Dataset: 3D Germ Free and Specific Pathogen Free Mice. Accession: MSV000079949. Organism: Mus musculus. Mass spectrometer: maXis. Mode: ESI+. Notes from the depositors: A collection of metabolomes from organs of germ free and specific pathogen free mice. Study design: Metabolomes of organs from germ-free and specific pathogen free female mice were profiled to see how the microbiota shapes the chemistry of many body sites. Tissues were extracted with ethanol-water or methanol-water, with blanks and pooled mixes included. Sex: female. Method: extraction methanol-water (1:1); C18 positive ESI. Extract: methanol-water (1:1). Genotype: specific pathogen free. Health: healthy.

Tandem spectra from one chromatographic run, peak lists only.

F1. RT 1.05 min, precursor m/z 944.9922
strong (>30%): 227.0872 285.1567 324.8007 331.2088 371.0948 528.2612 574.0319 621.1142 640.1327 661.0162 667.7180 712.6285 715.6671 790.6325 810.1467 830.5116 848.6143 918.0072

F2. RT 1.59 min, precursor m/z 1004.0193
strong (>30%): 943.9963
medium (5-30%): 115.0347 482.9667 516.0425 578.9238 614.9911 628.6771 631.8160 658.8663 733.7110 811.6919 853.0208 869.7236 890.5288 944.9996 945.0648 945.9846 949.4031

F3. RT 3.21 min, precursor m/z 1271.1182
strong (>30%): 350.1188
medium (5-30%): 106.0660 160.0391 174.0501 191.0766 305.0934 331.9362 339.2666 351.1122 351.1625 352.1143 788.4538 873.8260 913.2309 921.9828 922.0253 992.8743 1132.5033

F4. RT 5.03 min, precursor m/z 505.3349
strong (>30%): 505.3298
medium (5-30%): 115.0368 133.9650 136.1132 205.9745 239.1199 256.0005 267.7833 269.9639 275.8815 284.9352 339.2302 350.9355 354.9388 387.2075 388.9344 396.7868 460.1252

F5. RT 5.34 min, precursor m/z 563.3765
strong (>30%): 563.3746
medium (5-30%): 232.9116 251.9330 259.0278 306.8636 325.2043 342.9934 372.0721 383.0802 413.1915 423.2650 423.8172 425.1565 448.1878 450.8683 486.9813 505.3382 509.8435

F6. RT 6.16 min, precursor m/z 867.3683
strong (>30%): 453.1656 454.1692
medium (5-30%): 183.1510 225.0760 435.7683 437.1991 454.0907 455.1695
weak (<5%): 129.1048 152.0069 278.3338 283.0060 312.2006 339.8495 461.2691 491.1799 683.0356 767.4753

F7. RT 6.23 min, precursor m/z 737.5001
strong (>30%): 737.4997
medium (5-30%): 117.0906 151.0012 158.9866 168.0631 177.0131 187.1105 252.1698 291.2208 330.8293 369.2783 437.1966 459.1835 499.1460 501.4625 549.9345 551.1388 594.5487

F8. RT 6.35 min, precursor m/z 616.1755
strong (>30%): 557.1642 616.1752
medium (5-30%): 185.0661 205.1510 216.8734 372.9778 377.1586 387.1257 428.9566 517.0914 543.1500 557.2357 557.3154 558.1649 561.1513 567.3085 576.0060 602.6760

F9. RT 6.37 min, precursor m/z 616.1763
strong (>30%): 557.1609 616.1752
medium (5-30%): 171.1099 283.9031 326.0883 333.2707 355.1600 375.0844 406.4753 452.9644 498.1517 544.1664 558.1661 558.2447 559.1641 584.9376 586.8671 614.1818

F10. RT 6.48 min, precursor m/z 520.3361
strong (>30%): 184.0718
medium (5-30%): 82.0733 86.0972 98.9823 102.1156 137.1357 185.0746 195.0070 206.9286 232.9633 241.9379 311.9196 321.1357 324.9730 337.2768 343.1924 374.9267 395.2364

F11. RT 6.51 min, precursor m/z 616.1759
strong (>30%): 557.1627 616.1767
medium (5-30%): 555.1682 558.1647 614.1811
weak (<5%): 104.1079 117.0908 350.9808 393.3855 454.9005 498.1435 499.1467 505.9733 525.2785 557.2234 559.1699 560.1539 601.1451

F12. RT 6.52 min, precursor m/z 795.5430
strong (>30%): 795.5470
medium (5-30%): 98.9823 176.1311 184.0740 234.1118 321.3213 352.2332 437.2056 479.1702 527.1298 602.6813 617.1683 630.9683 666.7283 687.1048 741.4596 749.2908 774.9338

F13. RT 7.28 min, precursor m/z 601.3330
strong (>30%): 341.3026 342.3099
medium (5-30%): 109.1010 123.1184 155.0101 156.0119 199.1986 209.1937 224.0184 244.0604 261.0399 261.1983 294.1490 317.0650 341.3631 359.8431 371.1717 421.2859

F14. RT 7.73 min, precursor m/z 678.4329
strong (>30%): 184.0724
medium (5-30%): 104.1085 128.9579 135.0832 145.0136 178.9623 185.0768 273.2169 365.1719 443.1479 454.1666 485.2106 551.1144 565.1369 637.0236 639.0118 676.4376 678.4337

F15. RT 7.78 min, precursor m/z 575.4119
strong (>30%): 575.4136
medium (5-30%): 134.0181 140.0681 152.0731 164.9238 187.1080 219.1423 265.0421 280.3007 302.9348 346.1487 349.2735 454.8452 487.9167 514.2929 573.2711
weak (<5%): 441.9943 484.8041

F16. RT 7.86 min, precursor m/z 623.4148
strong (>30%): 184.0720
medium (5-30%): 86.0959 124.9979 137.0613 143.0718 172.8671 185.0757 227.1116 242.2782 251.8829 281.9872 297.2393 366.8570 502.9598 619.4616 620.4294 621.3530 623.4088

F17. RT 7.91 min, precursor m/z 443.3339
strong (>30%): 443.3323
medium (5-30%): 164.9212 184.0777 189.0298 209.1277 212.0093 224.2179 233.9839 242.1684 245.0490 284.8919 286.1616 330.1934 361.0736 372.2487 399.2539 441.3047 441.3465

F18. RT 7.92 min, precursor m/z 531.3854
strong (>30%): 531.3825
medium (5-30%): 104.1079 107.9683 115.0732 117.0933 172.1100 231.8148 243.1607 261.0603 312.2217 336.1621 369.3206 374.8151 390.9288 425.1399 445.8262 471.2400 474.3390

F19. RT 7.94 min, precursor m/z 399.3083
strong (>30%): 399.3080
medium (5-30%): 132.1217 153.0577 163.0351 173.1051 184.0723 236.9642 237.1509 264.2594 274.7802 295.1319 296.1470 317.0560 325.0627 331.2238 355.2615 369.7525 395.6715

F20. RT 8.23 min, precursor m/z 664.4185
strong (>30%): 184.0741
medium (5-30%): 86.0941 125.0023 141.0910 163.1493 185.0777 186.0827 213.0092 214.9195 279.2035 300.9659 481.3875 523.3484 607.9484 646.0569 662.4329 664.4173
weak (<5%): 400.8882

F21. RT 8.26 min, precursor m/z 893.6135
strong (>30%): 184.0757 893.6134
medium (5-30%): 87.0410 139.0747 146.0834 157.1241 185.0706 314.2800 334.0335 336.1185 418.8032 537.3977 586.2706 591.2338 592.0460 651.0432 671.4894 890.5923

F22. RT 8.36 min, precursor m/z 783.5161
strong (>30%): 184.0739
medium (5-30%): 49.9190 108.0198 157.1223 166.0693 210.0542 283.9095 294.9472 295.1726 340.2526 477.4002 565.3260 588.0137 620.4211 657.8008 666.4756 780.5523 781.5984

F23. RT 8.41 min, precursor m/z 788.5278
strong (>30%): 184.0729
medium (5-30%): 87.0428 115.0731 161.0940 164.0057 205.0741 233.2364 361.2774 378.0855 451.1344 461.0384 494.1711 541.4138 545.1529 605.5424 607.5901 617.7900 786.6045

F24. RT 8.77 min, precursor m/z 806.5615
strong (>30%): 184.0750
medium (5-30%): 93.8724 146.9809 159.0219 172.0631 177.1244 184.9039 185.0760 211.0986 271.2003 279.9978 284.0002 334.2479 377.6531 548.5049 748.4311 804.5731 804.6972

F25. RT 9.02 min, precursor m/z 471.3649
strong (>30%): 471.3626
medium (5-30%): 131.0475 213.0029 214.0283 217.1132 222.8534 284.8948 322.3833 341.0704 389.2165 407.8747 416.2069 443.3233 444.9991 451.3408 464.0904 467.3464 469.3065

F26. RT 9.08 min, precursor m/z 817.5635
strong (>30%): 184.0727
medium (5-30%): 87.0410 95.0490 120.9638 131.0954 191.0604 222.0177 295.3127 333.1292 335.2114 342.3202 423.2774 480.1536 520.4145 569.8300 660.4139 776.4555 800.5437

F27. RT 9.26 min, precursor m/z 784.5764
strong (>30%): 184.0722
medium (5-30%): 121.0666 146.9801 164.0273 197.1168 251.2459 297.2734 347.2219 381.2968 383.2751 446.3426 522.3618 522.4208 542.4992 645.4890 676.4588 782.5555 784.5786

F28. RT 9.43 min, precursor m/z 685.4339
strong (>30%): 184.0690 685.4318
medium (5-30%): 98.9841 133.0829 171.1124 183.1158 257.2423 286.8409 341.2173 345.2869 363.1346 397.3055 402.3056 437.1672 447.2790 453.1629 611.8796 683.5491

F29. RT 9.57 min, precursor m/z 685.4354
strong (>30%): 685.4346
weak (<5%): 87.0484 89.0629 120.0016 125.0067 133.0830 173.1127 190.8982 288.0780 315.3272 386.9848 397.1711 405.3018 449.2912 495.2632 496.2635 547.4641 554.3299

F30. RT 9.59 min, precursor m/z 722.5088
strong (>30%): 184.0736 685.4343
medium (5-30%): 81.0715 115.0540 166.1283 258.1584 277.1676 331.2091 359.2588 361.2774 364.2610 370.3641 495.2662 551.3347 607.3851 663.4560 666.4954 686.4352

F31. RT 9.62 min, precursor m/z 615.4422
strong (>30%): 615.4465
medium (5-30%): 50.9822 89.0592 133.0923 190.8984 195.1320 200.0638 209.0789 226.9498 262.2340 265.1682 311.3163 384.3335 387.3606 457.3286 519.2636 558.4753 613.8843

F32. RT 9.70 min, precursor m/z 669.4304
strong (>30%): 87.0437 258.1651 261.1710 415.2285 669.4323
medium (5-30%): 117.0929 145.0866 175.0722 200.1191 203.1331 223.1122 345.7199 383.3234 475.3877 610.4019 653.4637 665.4714 667.5634

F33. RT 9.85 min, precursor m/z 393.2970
strong (>30%): 149.0226
medium (5-30%): 84.0424 87.0428 109.9310 121.0294 184.0748 184.8821 253.0829 256.3060 281.1830 359.3455 379.3156 391.2383 393.2964

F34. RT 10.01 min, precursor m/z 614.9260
strong (>30%): 87.0452 89.0648 99.0849 138.9034 157.1212 158.9615 206.1429 215.1029 233.1775 255.1235 282.8086 295.1794 353.9247 433.9441 611.3849 611.9096 612.4323 612.8982

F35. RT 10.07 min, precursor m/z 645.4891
strong (>30%): 645.4928
medium (5-30%): 134.0872 141.1052 153.0897 162.9094 176.0704 247.1698 255.2350 264.1820 312.1341 315.1229 333.2130 365.2218 439.1238 485.8596 486.9557 587.3639 601.1792

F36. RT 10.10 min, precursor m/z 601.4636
strong (>30%): 601.4663
medium (5-30%): 85.1010 148.1134 155.1082 201.0971 219.0394 221.1302 232.1027 237.0439 251.0886 302.8242 373.3161 383.3299 386.1919 402.8809 436.3374 534.0347 560.9917

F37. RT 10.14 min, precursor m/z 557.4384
strong (>30%): 557.4391
medium (5-30%): 155.1503 162.0467 184.9012 256.1790 275.1593 284.8148 313.2694 323.9669 347.0294 350.3888 390.9840 391.3300 418.9374 507.7457 515.3371 525.9847 554.3444

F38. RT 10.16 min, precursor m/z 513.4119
strong (>30%): 513.4131
medium (5-30%): 117.0929 177.1086 205.1398 219.8845 279.1171 290.8278 323.0875 381.7984 462.2048 473.2662 489.8110
weak (<5%): 123.1160 191.1402 336.8186 398.2855 411.2669 469.3062

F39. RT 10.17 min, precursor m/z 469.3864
strong (>30%): 469.3865
medium (5-30%): 62.9724 81.9995 115.9642 135.0834 157.1125 159.8954 184.8958 215.0303 229.2225 242.8479 284.8048 364.7357 364.9862 381.3203 403.3996 429.3069 467.2860

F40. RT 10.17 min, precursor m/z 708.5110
strong (>30%): 184.0732 551.3273 607.3922 608.3906 663.4485 706.4592
medium (5-30%): 87.0498 115.0721 118.0952 172.1153 232.9726 273.1812 357.0660 496.2608 503.3523 664.4510 706.5879 708.5133

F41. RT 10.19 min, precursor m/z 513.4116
strong (>30%): 513.4077
medium (5-30%): 81.0768 135.0787 135.1156 138.8965 156.0801 160.1191 198.7892 242.8849 257.2585 295.1898 318.7891 336.7985 338.1513 383.3295 427.2538 468.2585 469.3144

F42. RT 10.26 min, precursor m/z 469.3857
strong (>30%): 469.3824
medium (5-30%): 95.0839 100.0630 107.0881 136.0739 138.9106 244.9433 270.2484 278.0221 284.8148 285.2880 287.1039 287.1747 367.3292 372.2449 392.6522 417.9736 467.2354

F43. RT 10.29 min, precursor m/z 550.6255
strong (>30%): 550.6274
medium (5-30%): 115.0773 157.1271 161.0811 175.1323 177.0685 186.1219 217.0868 279.2062 284.8142 296.2522 318.9659 404.7653 484.9738 493.9982 494.4578 518.9908 531.3357

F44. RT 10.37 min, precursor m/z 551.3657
strong (>30%): 112.9887 117.0906 117.9613 132.1102 162.0567 181.0453 200.9475 211.1794 271.2648 278.9144 312.1725 313.0195 327.0187 355.1457 391.3101 435.0299 510.3691 549.4053

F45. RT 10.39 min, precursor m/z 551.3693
strong (>30%): 149.1433 186.1223 203.1743 216.9233 228.0382 249.1363 267.2960 272.8363 291.2110 299.3060 407.2094 423.4537 450.4807 471.2144 500.4309 510.9625 538.0063 549.4831

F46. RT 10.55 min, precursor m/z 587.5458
strong (>30%): 587.5486
medium (5-30%): 115.0732 132.1012 137.1474 146.9253 285.8020 301.1384 302.8275 319.2223 321.1360 327.3354 405.0142 439.3195 440.2449 496.3348 513.4818 541.2941 585.4238

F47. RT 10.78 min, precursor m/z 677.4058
strong (>30%): 677.4063
medium (5-30%): 87.0446 195.0957 197.1110 200.1170 217.1836 251.1196 351.3117 354.2239 369.3470 374.8302 399.2694 591.3828 603.4272 607.3546 673.4963 674.5029 675.4345

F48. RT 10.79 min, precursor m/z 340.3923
strong (>30%): 340.3915
medium (5-30%): 102.0895 103.9821 122.8558 208.8058 215.1263 235.1438 296.1845 296.2901
weak (<5%): 296.1469

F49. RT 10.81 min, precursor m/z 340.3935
strong (>30%): 296.2950 340.3931
medium (5-30%): 107.9683 173.0867 182.2241 195.8963 216.2386 217.0110 259.9854 283.0194 295.1932 296.1845 297.3042 325.1486 335.8014 338.3524

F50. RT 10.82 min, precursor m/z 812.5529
strong (>30%): 81.0285 86.8779 87.0465 101.0977 157.1024 200.1172 201.1251 203.0920 203.1220 206.1516 216.9290 229.1431 267.1626 279.1701 322.8086 450.9742 806.6717 812.5466

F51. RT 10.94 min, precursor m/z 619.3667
strong (>30%): 619.3665
medium (5-30%): 151.0672 213.9966 255.0441 255.0887 273.2039 283.2635 302.8239 354.2691 398.3447 404.7459 452.1780 475.7774 527.3687 615.5674 616.3954 616.5858 617.3840

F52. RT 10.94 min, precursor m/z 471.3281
strong (>30%): 471.3287
medium (5-30%): 90.9810 140.0750 144.0578 252.2330 301.2175 304.0115 332.9624 333.0966 371.1488 402.2622 425.3289 427.3853 436.3494 467.0119 468.7920 469.3362 469.3788

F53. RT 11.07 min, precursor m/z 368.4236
strong (>30%): 324.3246 368.4249
medium (5-30%): 110.1000 145.1095 183.1914 185.8836 199.0220 318.9274 325.3353 331.1802
weak (<5%): 85.0991 111.1160 123.0784 135.1180 149.1287 161.1293 311.1302 322.2874

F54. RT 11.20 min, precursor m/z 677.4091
strong (>30%): 677.4091
medium (5-30%): 123.1158 180.0835 265.1419 287.0194 339.2924 384.7822 452.2748 484.9478 495.2850 505.2486 538.3466 563.3755 613.4050 617.5144 631.3965 675.4276 675.5179

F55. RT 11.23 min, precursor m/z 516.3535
strong (>30%): 215.0417 241.0512 281.2863 381.3159 508.6055 516.3577
medium (5-30%): 174.1054 211.1187 223.1920 294.9574 372.1603 413.2845 469.3064 473.2786 511.5596 513.1885 513.3326 513.3988

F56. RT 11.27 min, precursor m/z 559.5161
strong (>30%): 559.5127
medium (5-30%): 87.0447 182.9010 205.0088 299.1444 305.2990 415.2108 457.2740 469.8733 477.9134 485.0099 490.2994 500.5509 515.3236 516.3190 520.2698 541.6595 557.4435

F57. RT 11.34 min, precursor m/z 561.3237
strong (>30%): 559.3839 559.5159 561.3250
medium (5-30%): 123.0805 177.0792 185.0903 265.1517 282.2781 299.8217 301.1794 332.9622 416.3492 457.2813 513.2469 515.3309 515.3657 545.8817 558.4982

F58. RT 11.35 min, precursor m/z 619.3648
strong (>30%): 619.3677
medium (5-30%): 121.1015 223.0821 253.0101 288.1825 349.2396 412.6946 439.8524 454.3742 475.3219 491.0385 573.3751 601.5146 616.4268 616.5699 617.3078 617.4175 617.5198

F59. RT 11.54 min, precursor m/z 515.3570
strong (>30%): 515.3549
medium (5-30%): 90.9755 128.1037 175.0381 226.9471 256.2620 271.1187 282.8326 288.1730 333.1552 351.1785 392.3495 411.2673 447.3434 470.3004 471.2018 513.4463 513.4921

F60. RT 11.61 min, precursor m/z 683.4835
strong (>30%): 615.4943
medium (5-30%): 124.0927 203.1288 233.1757 313.2797 319.0871 320.9683 361.8520 478.7564 607.3726 613.3168 616.4974 616.6097 617.5177 618.8873 621.0305 638.5700 650.4241

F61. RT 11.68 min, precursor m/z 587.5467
strong (>30%): 587.5441
medium (5-30%): 80.9443 158.9689 193.0518 200.1225 216.9245 221.0765 259.1075 295.3191 313.1913 346.9214 367.1952 378.9746 443.7754 560.0114 565.9022 583.8841 585.4467

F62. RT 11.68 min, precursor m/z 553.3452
strong (>30%): 550.6251 551.6287 553.3443
medium (5-30%): 87.0436 123.0429 133.0900 134.0869 148.9804 307.1768 327.2032 421.9732 466.4186 487.8146 501.0169 514.9953 542.9684 551.2770 551.4189

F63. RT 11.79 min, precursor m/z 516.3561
strong (>30%): 516.3620
medium (5-30%): 123.0386 160.0360 176.0676 178.0646 209.1161 243.0180 252.8662 325.1198 327.1804 355.1937 381.2771 383.8082 469.3102 469.4075 476.1415 479.3610 513.5128

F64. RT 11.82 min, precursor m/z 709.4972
strong (>30%): 641.5115 642.5142
medium (5-30%): 90.9809 121.1015 239.9598 261.1821 338.1839 359.2500 429.2732 504.7617 587.2376 641.6098 644.5360 668.5813 705.4670 706.1589 706.5410 707.4778

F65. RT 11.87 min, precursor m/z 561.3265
strong (>30%): 515.3135 559.3837 559.5203 561.3246
medium (5-30%): 195.1071 225.8881 228.1974 232.9909 253.1370 296.9071 303.1010 311.3199 365.2257 458.2816 504.8163 546.3472 558.4710 559.4673

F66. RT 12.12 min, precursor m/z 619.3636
strong (>30%): 619.3661
medium (5-30%): 105.0673 158.9615 176.0676 195.1041 197.1055 290.9156 367.0585 385.1841 399.2576 429.2982 463.5472 505.2757 527.3482 550.4521 574.3629 594.3986 617.4173

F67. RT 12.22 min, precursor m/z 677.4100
strong (>30%): 677.4127
medium (5-30%): 117.0929 120.9924 158.9617 216.9307 239.0988 270.9745 278.9047 431.2078 447.2295 475.2793 477.1750 495.4541 559.1804 560.4550 631.4576 632.3871 674.5116

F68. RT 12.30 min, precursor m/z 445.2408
strong (>30%): 341.1936 399.2438 445.2388
medium (5-30%): 118.0845 148.9395 170.1131 183.0625 216.9190 244.0546 295.1867 320.2177 353.2242 357.2352 358.0472 401.2467 429.2700 443.3477 443.4207

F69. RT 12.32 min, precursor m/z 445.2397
strong (>30%): 399.2327 445.2365
medium (5-30%): 107.9703 126.0311 132.1011 176.0660 181.8566 184.8849 218.8039 294.1524 299.1442 340.9865 341.1960 353.2389 357.1972 376.8189 443.1942 443.3378

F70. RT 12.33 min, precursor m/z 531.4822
strong (>30%): 531.4855
medium (5-30%): 126.8895 158.9658 158.9892 191.0302 211.0350 226.9558 242.8446 258.1137 268.9688 289.8115 290.8106 294.9337 297.9901 313.1602 449.1649 469.8083 513.2653

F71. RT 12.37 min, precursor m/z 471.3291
strong (>30%): 184.8876 471.3289
medium (5-30%): 90.9772 99.0811 107.9641 134.0111 135.0006 200.9588 214.9718 234.1146 257.1916 303.1248 333.1982 392.8885 405.2619 453.4427 469.3258 469.3875

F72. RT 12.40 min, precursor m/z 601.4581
strong (>30%): 233.1153 601.4586
medium (5-30%): 143.0149 156.9482 201.0916 201.9240 216.1892 219.0601 232.1331 234.1169 242.8636 248.9325 265.9913 268.9595 343.2298 413.0954 539.0954 546.4031

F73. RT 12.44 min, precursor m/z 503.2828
strong (>30%): 503.2809
medium (5-30%): 80.9536 99.0794 103.0500 106.9526 163.0099 184.9015 220.9620 252.9634 273.2046 369.2411 386.8528 399.2340 435.2423 451.2622 457.2826 501.2724 501.3693

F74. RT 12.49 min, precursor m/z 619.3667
strong (>30%): 619.3665
medium (5-30%): 101.0579 166.0799 173.1210 226.9480 247.2138 253.1066 265.1136 281.9041 286.0444 312.0748 319.0736 385.1695 563.6414 573.3574 584.9630 616.5765 617.4011
